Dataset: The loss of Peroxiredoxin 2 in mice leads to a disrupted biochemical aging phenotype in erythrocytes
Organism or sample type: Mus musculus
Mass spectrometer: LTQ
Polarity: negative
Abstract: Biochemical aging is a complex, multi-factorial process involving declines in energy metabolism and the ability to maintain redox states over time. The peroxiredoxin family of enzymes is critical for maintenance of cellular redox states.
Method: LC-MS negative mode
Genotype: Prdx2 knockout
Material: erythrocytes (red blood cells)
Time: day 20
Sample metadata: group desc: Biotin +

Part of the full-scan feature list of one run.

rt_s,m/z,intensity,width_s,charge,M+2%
294,534.8,1.2e3,4,-,-
294,442.3,1.1e3,4,-,-
294,355.2,2.0e3,4,-,-
294,448.3,1.1e3,2,-,-
294,325.2,7.0e3,7,-,-
294,449.3,1.9e3,4,-,-
294,523.5,1.4e3,2,-,-
294,262.4,1.1e3,5,-,-
294,663.9,1.1e3,3,-,-
294,471.9,1.0e3,3,-,-
294,559.6,1.0e3,3,-,-
295,326.4,5.1e3,4,-,-
295,395.0,2.2e3,3,-,-
295,819.3,1.9e3,1,1,-
295,433.3,1.8e3,5,-,-
295,110.2,1.6e3,4,-,-
295,647.6,9.8e2,3,-,-
295,320.7,4.7e3,3,-,-
295,405.9,3.7e3,3,-,-
295,346.5,3.4e3,2,-,-
295,202.3,3.1e3,1,-,-
295,423.2,2.9e3,3,-,-
295,402.5,2.9e3,3,-,-
295,403.9,2.5e3,2,-,-
295,222.2,2.3e3,5,-,-
295,686.6,2.3e3,2,-,-
295,302.6,2.1e3,2,-,-
295,390.1,2.0e3,3,-,-
295,816.6,1.9e3,3,-,-
295,579.3,1.8e3,3,-,-
295,543.9,1.8e3,3,-,-
295,263.4,1.7e3,2,-,-
295,438.3,1.4e3,3,-,-
295,401.6,1.4e3,2,-,-
295,491.4,1.1e3,6,-,-
295,570.6,1.1e3,4,-,-
295,584.4,1.0e3,7,-,-
295,567.9,9.7e2,4,-,-
296,252.0,9.6e3,2,-,-
296,234.0,5.5e3,2,-,-
